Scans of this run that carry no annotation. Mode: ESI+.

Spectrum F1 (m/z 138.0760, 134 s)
136.052 22
123.044 241
122.036 21
121.026 21
111.074 68
111.054 47
111.043 34
110.072 999
109.039 126
100.958 33
98.985 27
98.962 129
97.994 23
97.970 21
97.039 43
96.962 37
93.032 23
86.004 30
83.061 210
69.044 160
56.050 22

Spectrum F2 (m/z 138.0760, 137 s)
123.041 153
121.028 106
116.970 38
111.043 93
110.072 999
109.039 160
100.956 161
99.992 37
98.984 173
98.962 539
97.065 64
97.028 41
96.963 65
95.049 74
93.032 103
86.004 200
83.061 321
82.052 40
77.001 42
69.045 196
65.039 84
56.053 41

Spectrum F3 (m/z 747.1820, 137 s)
579.112 245
444.101 159
443.097 564
427.103 92
426.092 146
425.085 672
410.096 86
409.091 243
317.066 477
306.067 96
305.066 584
299.055 208
288.055 131
287.055 999
275.056 434
273.077 201
263.054 236
179.034 231
151.040 145
139.038 210
127.040 428
123.045 326

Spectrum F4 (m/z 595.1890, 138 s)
578.158 104
577.156 312
560.149 108
559.143 352
541.133 307
529.134 145
523.124 241
511.123 241
499.123 221
481.112 238
475.123 309
458.116 249
457.113 999
439.102 274
433.111 96
427.102 302
421.092 152
409.092 293
379.081 225
355.081 157
325.071 104
195.088 127

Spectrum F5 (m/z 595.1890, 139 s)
577.154 316
560.147 138
559.144 398
541.134 291
529.136 148
523.123 263
511.124 234
499.122 236
481.112 319
475.121 311
458.117 295
457.113 999
439.100 252
433.112 425
427.103 302
421.091 175
415.101 214
409.094 262
379.082 254
355.080 205
337.071 136
313.070 221

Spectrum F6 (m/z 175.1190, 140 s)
175.121 281
161.024 273
158.081 783
151.036 295
149.059 999
149.025 635
147.118 300
147.047 568
145.027 683
137.060 493
136.017 288
135.047 637
135.033 678
134.959 867
133.099 716
133.030 326
130.079 753
121.061 463
119.089 546
96.961 513
84.045 259
79.021 312

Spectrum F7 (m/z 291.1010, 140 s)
277.070 53
273.076 37
249.077 31
231.066 61
208.953 20
208.068 21
207.065 147
181.048 21
179.069 23
169.049 32
166.058 24
165.055 238
163.038 36
151.039 59
148.047 22
147.045 183
140.043 74
139.040 999
124.048 35
123.045 462

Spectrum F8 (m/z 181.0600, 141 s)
167.054 31
165.018 74
163.042 43
141.960 451
140.964 68
139.040 44
139.000 77
137.099 43
137.027 28
135.047 31
119.062 27
114.969 27
113.963 57
102.937 26
101.951 22
100.932 91
98.979 33
98.963 157
97.994 38
97.969 999
95.973 87
56.943 21

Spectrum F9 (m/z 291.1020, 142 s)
273.076 26
249.076 27
207.066 143
179.071 21
169.050 26
166.058 20
165.055 209
163.040 23
161.060 24
151.039 29
147.045 155
140.043 78
139.075 48
139.040 999
124.048 35
123.045 438

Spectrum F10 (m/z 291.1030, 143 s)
273.077 28
249.076 27
207.066 148
179.070 26
169.050 26
166.059 21
165.055 209
163.040 24
161.060 26
151.040 29
147.045 167
140.043 86
139.074 42
139.040 999
124.048 37
123.045 443

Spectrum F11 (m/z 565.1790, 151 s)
548.147 243
547.146 794
530.138 280
529.135 952
512.128 287
511.124 930
499.124 571
493.114 406
481.113 553
475.109 211
469.113 527
457.112 496
451.103 320
445.111 491
428.106 240
427.103 999
415.102 215
410.095 191
409.092 741
397.092 490
391.081 194
379.082 449

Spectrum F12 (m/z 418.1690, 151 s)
401.141 34
400.138 143
355.082 40
327.086 61
274.107 38
262.108 109
252.115 20
251.110 155
250.108 999
206.054 25
205.050 171
177.054 29
139.041 24

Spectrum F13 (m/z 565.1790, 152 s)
548.149 107
547.145 349
530.138 159
529.135 527
512.128 212
511.124 706
500.126 97
499.123 311
493.113 153
482.117 98
481.113 330
475.116 155
457.112 137
445.112 116
433.093 80
428.106 246
427.103 999
410.095 161
409.092 714
391.082 179
379.082 240
325.071 102

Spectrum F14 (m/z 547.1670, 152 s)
530.139 154
529.133 624
512.125 310
511.123 731
500.132 113
499.122 411
493.113 220
482.115 203
481.113 743
475.102 115
469.113 159
457.107 149
451.103 124
428.103 281
427.101 999
410.091 168
409.092 647
397.090 132
391.080 152
379.081 237
349.070 134
325.070 147

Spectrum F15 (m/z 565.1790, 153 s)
548.149 128
547.145 420
530.136 143
529.134 574
512.127 246
511.123 725
499.124 363
493.114 207
482.118 116
481.112 342
475.113 150
469.112 131
457.111 192
445.108 213
428.105 290
427.102 999
410.097 166
409.092 750
397.091 177
391.081 200
379.081 301
325.070 134

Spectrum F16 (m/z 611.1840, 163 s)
593.130 39
481.095 138
449.109 67
443.089 37
439.109 44
425.088 46
415.092 44
414.167 74
363.033 77
319.045 131
304.053 201
303.096 38
303.051 999
289.066 45
287.065 58
287.050 182
175.109 397
163.039 95
147.041 65
145.048 94
139.040 186
85.027 56

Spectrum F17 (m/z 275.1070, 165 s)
257.043 50
247.060 53
233.089 31
233.078 36
229.050 36
217.052 51
201.052 140
195.936 55
193.938 24
191.071 158
177.016 66
165.937 33
163.039 76
150.941 28
150.062 27
149.060 238
145.066 28
140.045 92
139.039 999
125.024 423
108.056 28
107.050 202

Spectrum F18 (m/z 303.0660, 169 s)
288.058 36
287.105 29
287.055 201
285.040 37
269.042 34
257.044 30
203.034 151
181.046 32
180.038 82
179.035 999
177.053 43
161.026 47
154.022 35
153.055 50
153.019 405
139.040 122
133.028 43
111.008 54

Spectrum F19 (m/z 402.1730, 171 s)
386.148 48
385.150 124
384.143 555
357.095 102
339.085 173
312.095 48
311.092 271
275.112 48
274.110 135
263.109 59
262.107 551
251.112 164
250.108 999
229.052 142
217.051 60
205.049 286
189.058 42
177.058 93
167.068 46
139.041 81
124.044 60
123.045 127

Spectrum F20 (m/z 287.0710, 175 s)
273.077 43
249.076 52
247.962 46
213.056 30
208.975 99
207.065 171
206.974 92
206.938 145
204.960 56
194.971 55
176.964 29
169.058 37
165.055 195
163.041 81
154.022 93
153.058 27
153.018 681
151.039 64
147.044 129
139.040 999
125.023 73
123.045 484

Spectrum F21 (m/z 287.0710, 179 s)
271.066 48
269.042 45
242.140 82
241.053 44
208.975 40
207.065 28
205.056 52
205.043 44
204.957 33
196.133 156
179.069 53
165.056 39
163.073 36
163.039 157
158.081 153
153.019 275
151.038 54
147.045 37
140.042 65
139.040 999
123.045 73
121.029 190

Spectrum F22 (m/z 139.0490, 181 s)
125.967 80
121.029 132
115.053 102
113.041 35
111.047 281
110.074 37
108.962 48
102.014 999
100.956 258
99.964 55
98.984 211
98.961 721
95.048 43
86.006 55
80.973 56
79.021 56
77.965 56
68.997 54
65.042 83
60.988 60
57.933 37
56.965 57

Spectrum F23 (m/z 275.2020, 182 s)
259.059 135
258.161 443
244.146 373
231.069 113
219.149 396
203.127 147
203.068 164
202.124 961
201.138 579
195.937 113
193.931 162
179.938 68
177.163 101
165.939 74
144.082 198
140.045 84
139.039 999
135.116 113
131.050 352
129.103 309
128.120 204
115.089 76

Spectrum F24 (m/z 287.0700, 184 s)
271.057 61
255.100 49
247.060 91
241.049 70
231.067 95
227.107 69
206.939 53
206.055 46
205.050 169
165.055 54
165.019 46
163.040 209
153.016 60
151.040 93
147.045 67
140.040 57
139.040 999
123.046 150
111.014 45

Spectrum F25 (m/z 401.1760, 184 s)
384.142 93
366.244 51
360.999 47
357.128 65
355.084 173
327.083 102
263.113 54
262.106 66
251.108 199
250.107 999
219.072 48
217.089 76
214.084 53
206.048 75
205.084 101
205.051 306
203.071 95
193.092 49
193.052 51
139.040 211
112.076 297
107.085 49

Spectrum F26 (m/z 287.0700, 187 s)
269.037 91
252.092 132
249.056 119
246.064 83
245.042 117
231.066 278
225.975 76
207.071 95
206.933 157
206.061 86
205.051 116
195.103 110
195.089 89
166.088 104
165.089 548
165.057 111
165.019 80
163.040 200
151.074 240
151.040 113
139.040 999
123.043 205

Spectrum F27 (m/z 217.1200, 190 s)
199.097 77
174.085 58
173.082 681
156.075 107
155.071 999
129.056 32
127.076 54
113.060 26
112.049 33
111.045 519
101.060 86
89.060 41
89.024 23
85.065 23
83.050 94

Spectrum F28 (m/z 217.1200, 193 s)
189.093 43
177.092 999
175.074 30
173.081 147
158.058 30
156.072 42
155.070 243
136.931 69
134.955 45
117.071 22
111.044 105
105.067 34
101.061 35

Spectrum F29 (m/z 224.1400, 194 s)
209.059 47
205.123 32
187.112 32
186.071 66
166.059 84
165.091 89
165.055 999
163.073 519
158.996 91
141.957 82
138.974 33
135.120 41
121.066 349
119.048 48
101.950 99
98.973 37
97.969 155
93.070 332
91.054 40
79.053 89
60.081 43
58.065 48

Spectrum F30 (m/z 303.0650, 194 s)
271.036 87
257.043 99
247.969 100
244.124 105
241.002 112
229.050 182
225.109 108
222.991 750
220.955 82
219.047 88
208.973 116
181.083 225
181.052 217
179.073 146
176.959 101
175.142 104
163.074 239
163.041 155
153.018 132
151.045 185
147.045 90
139.041 999

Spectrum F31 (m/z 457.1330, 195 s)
291.086 25
274.078 21
273.076 129
231.065 23
168.038 41
167.035 483
151.039 133
147.044 29
140.043 57
139.040 651
124.048 76
123.045 999

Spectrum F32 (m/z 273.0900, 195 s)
255.067 77
215.095 57
208.973 60
195.937 220
193.929 67
191.071 125
179.937 76
175.108 153
165.940 97
163.077 80
163.040 106
158.079 73
153.019 386
150.953 62
149.061 134
147.046 294
139.041 539
130.051 72
129.103 160
124.048 79
123.045 999
107.049 239

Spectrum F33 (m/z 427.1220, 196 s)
276.095 32
275.092 214
257.081 110
154.021 28
153.019 350
151.040 52
149.060 52
140.044 64
139.040 762
108.054 87
107.050 999

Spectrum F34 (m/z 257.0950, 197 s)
255.072 43
255.060 55
239.068 37
229.089 39
229.046 27
220.102 71
219.098 999
216.980 40
191.030 27
180.062 37
180.051 49
179.063 68
178.952 31
178.054 61
177.960 29
176.969 29
163.038 47
136.932 151
135.075 28
134.959 34
108.053 57
107.049 503

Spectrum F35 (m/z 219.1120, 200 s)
203.172 210
203.109 212
203.035 999
201.095 228
189.091 407
178.941 206
178.123 800
177.091 509
176.080 165
175.077 273
174.066 223
163.074 232
163.042 617
161.097 169
159.083 223
136.932 675
135.116 380
134.956 532
133.101 278
131.086 277
119.050 901
92.051 253

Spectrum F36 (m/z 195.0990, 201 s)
180.112 51
179.107 413
162.099 24
161.096 103
139.070 99
138.067 999
136.122 41
135.117 189
135.054 37
135.043 84
133.101 115
121.063 29
119.086 33
114.948 34
113.964 465
112.978 24
110.071 55
107.086 123
105.070 25
93.072 25
91.055 28
72.937 141

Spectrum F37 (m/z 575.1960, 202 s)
546.106 404
477.999 328
467.114 710
433.124 684
415.093 441
413.085 400
407.075 297
405.086 459
402.143 371
399.143 328
399.036 307
389.086 314
345.983 289
331.106 522
331.088 541
326.989 275
325.100 999
289.180 289
287.049 300
257.043 396
231.001 304
139.039 980

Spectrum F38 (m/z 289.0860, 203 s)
271.061 59
249.053 25
247.061 77
229.046 22
206.053 29
205.049 269
179.070 92
179.033 20
164.044 38
163.040 200
151.040 72
147.044 23
140.043 76
139.039 999
123.045 36
111.007 73

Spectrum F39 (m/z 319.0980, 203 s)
209.045 23
197.044 52
179.034 42
168.039 116
167.035 999
165.055 159
148.048 24
147.045 162
123.045 131

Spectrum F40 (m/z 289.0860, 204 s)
271.063 54
248.066 22
247.060 79
243.064 22
209.051 29
207.061 25
206.934 29
205.051 246
179.072 67
179.036 45
165.090 45
165.059 25
163.041 185
151.074 44
151.040 93
147.044 67
140.042 84
139.040 999
123.045 30
111.006 46

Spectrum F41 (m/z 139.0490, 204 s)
122.007 76
121.030 331
113.007 52
112.023 122
111.045 312
110.072 130
109.046 67
108.045 56
102.014 849
100.959 328
99.961 57
98.986 586
98.962 999
96.963 50
93.033 95
86.006 60
85.010 52
80.973 91
78.034 92
77.001 66
65.040 51
60.983 58

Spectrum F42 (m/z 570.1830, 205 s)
401.140 40
400.138 217
327.087 28
263.110 120
262.108 687
251.110 140
250.108 999
217.044 22
206.060 21
205.051 105
177.055 31

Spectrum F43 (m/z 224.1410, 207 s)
209.061 50
199.077 50
167.069 39
166.058 100
165.055 999
163.071 31
141.959 98
141.933 24
138.970 34
137.968 36
121.065 249
113.965 44
101.951 114
97.970 102
94.074 33
93.070 355
91.056 25
79.055 63
58.064 34

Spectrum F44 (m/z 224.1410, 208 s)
182.963 38
166.061 90
165.055 999
163.072 47
141.960 62
137.963 25
121.065 220
119.049 50
101.950 83
97.968 127
93.070 353
91.055 21
79.055 76
58.067 24

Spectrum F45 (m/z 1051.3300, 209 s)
611.141 26
455.155 56
442.142 35
441.139 167
311.103 35
310.101 171
309.097 999
304.054 75
303.050 450
293.103 23
291.087 77
279.111 32
279.087 91
243.087 23
165.056 32
163.061 41
148.048 39
147.045 370
145.050 81
129.055 36
127.039 27
85.028 45

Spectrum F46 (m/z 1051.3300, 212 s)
611.142 26
455.154 50
442.140 42
441.139 157
311.100 31
310.101 143
309.097 999
304.051 70
303.050 398
291.087 60
279.104 48
279.082 49
225.077 28
165.055 29
163.061 42
148.048 34
147.045 356
145.050 77
129.055 33
127.039 30
115.038 28
85.029 47

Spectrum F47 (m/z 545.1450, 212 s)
517.173 106
493.113 98
492.106 178
491.127 92
491.103 458
464.028 142
443.091 95
394.107 147
365.075 95
354.991 92
347.074 187
347.053 189
328.080 104
326.991 104
325.987 141
319.080 293
273.077 102
271.059 122
203.061 147
148.048 128
147.044 999
139.041 140

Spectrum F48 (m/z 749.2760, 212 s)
627.569 198
448.124 310
447.122 203
428.052 216
421.171 211
419.165 234
417.153 521
385.130 302
313.095 244
309.096 999
293.103 193
285.078 269
263.091 445
235.093 196
191.069 447
175.113 193
167.078 300
153.018 406
147.046 767
145.051 676
137.054 244
85.029 340

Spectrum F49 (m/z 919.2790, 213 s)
611.142 34
455.157 77
311.096 31
310.100 159
309.097 999
304.054 86
303.050 462
293.101 30
292.090 35
291.087 180
275.091 25
273.092 46
255.090 24
179.058 32
163.061 78
148.048 50
147.065 35
147.045 434
145.051 190
129.055 74
127.038 37
85.029 99

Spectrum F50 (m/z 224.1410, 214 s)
182.958 28
167.067 28
166.059 135
165.056 999
144.137 23
142.979 23
141.959 70
137.960 25
122.070 32
121.064 332
119.049 62
101.951 78
97.969 131
93.071 434
91.054 29
79.054 70
60.082 36

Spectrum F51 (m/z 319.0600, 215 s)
305.082 58
301.159 48
283.134 60
275.087 92
275.062 41
273.075 54
266.100 43
266.084 53
257.076 61
250.073 64
247.061 43
231.070 46
201.055 52
173.101 39
168.036 108
167.035 999
165.057 97
163.039 62
151.041 109
147.043 206
139.035 83
123.043 160

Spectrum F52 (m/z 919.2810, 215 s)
611.143 32
545.129 21
455.154 74
311.098 23
310.099 170
309.098 999
304.052 71
303.050 455
291.087 133
275.090 31
273.100 39
179.060 20
165.054 31
163.062 77
148.051 30
147.045 492
145.050 165
129.057 50
127.040 57
97.028 24
85.028 85

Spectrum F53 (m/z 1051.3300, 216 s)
611.137 52
455.155 64
441.140 94
310.101 172
309.098 999
304.054 142
303.050 834
293.101 44
291.088 89
279.107 54
279.086 134
273.097 31
261.076 29
243.087 38
165.055 44
163.061 55
148.048 62
147.045 731
145.050 104
129.055 45
127.040 48
85.028 62

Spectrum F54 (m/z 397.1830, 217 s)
380.156 75
379.154 279
367.153 83
361.144 64
355.151 113
354.146 451
353.136 75
352.127 89
351.122 304
349.142 117
336.132 79
335.128 113
325.106 72
308.105 66
307.096 81
274.116 169
273.112 999
243.103 272
225.091 74
213.092 110
151.077 110
137.060 497

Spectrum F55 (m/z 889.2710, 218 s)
611.138 29
587.195 34
455.153 65
442.141 26
441.139 97
311.103 32
310.101 195
309.097 999
304.054 92
303.050 546
293.103 31
291.086 133
279.085 115
261.078 27
225.075 26
165.055 57
148.048 54
147.068 48
147.044 719
129.055 81
115.040 27
85.028 65

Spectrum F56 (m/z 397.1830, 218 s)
379.153 400
367.155 60
361.145 68
355.153 70
354.146 431
351.119 316
349.141 135
336.132 88
335.128 140
321.114 87
309.111 80
308.102 77
307.094 74
274.116 150
273.112 999
243.101 276
225.095 128
213.091 135
191.073 67
151.075 122
139.038 71
137.062 586

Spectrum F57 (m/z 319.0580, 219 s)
305.174 138
305.080 210
301.124 188
291.080 164
262.098 130
261.087 148
259.085 999
257.117 138
250.075 206
233.090 136
193.067 129
191.033 148
181.053 132
167.038 147
163.075 206
162.035 176
153.016 184
150.068 135
149.096 228
139.041 180
137.132 183
69.062 200

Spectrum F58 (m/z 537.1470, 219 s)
509.215 195
492.116 110
491.104 421
479.207 195
394.104 213
367.155 295
355.156 525
349.143 123
347.065 297
337.143 307
323.127 125
319.079 162
311.130 234
297.114 366
285.113 143
207.103 130
195.100 227
189.090 187
175.077 155
151.077 189
147.045 999
137.060 483

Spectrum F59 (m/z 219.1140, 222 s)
203.180 41
202.093 75
201.091 418
191.107 103
190.095 154
189.092 999
186.068 70
178.123 43
175.075 163
174.068 308
171.080 41
170.071 66
169.065 99
160.084 45
159.081 244
158.072 62
157.065 162
141.070 138
136.932 44
135.117 39
131.086 159
129.071 75

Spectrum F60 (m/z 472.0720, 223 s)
454.041 39
318.006 27
317.012 54
316.010 264
306.008 122
305.013 184
304.010 999
293.118 27
139.039 61

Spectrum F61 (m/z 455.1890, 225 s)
437.160 37
384.064 47
303.092 39
303.041 33
301.071 41
290.075 101
289.071 879
287.125 29
287.054 33
231.102 74
205.049 36
179.072 40
164.046 42
163.038 82
154.023 34
153.019 468
151.040 86
147.045 79
140.043 134
139.847 27
139.039 999
121.100 63

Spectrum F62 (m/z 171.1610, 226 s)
153.019 33
130.967 196
128.950 63
113.964 20
112.957 200
96.961 62
90.075 56
89.940 215
89.071 999
83.086 154
72.045 490
71.930 21

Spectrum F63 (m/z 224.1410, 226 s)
182.961 25
167.070 26
166.060 108
165.055 999
143.116 24
142.980 27
141.959 99
141.937 35
138.969 25
137.962 25
121.066 255
119.052 40
101.950 135
97.969 141
94.073 22
93.071 335
79.054 87
60.082 26

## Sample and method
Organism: Camellia sinensis
Study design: Interlaboratory comparison of untargeted mass spectrometry data on green tea samples. Tea samples were each analysed in triplicate to assess sources of variability between labs and instruments.
Material: green tea
Dataset: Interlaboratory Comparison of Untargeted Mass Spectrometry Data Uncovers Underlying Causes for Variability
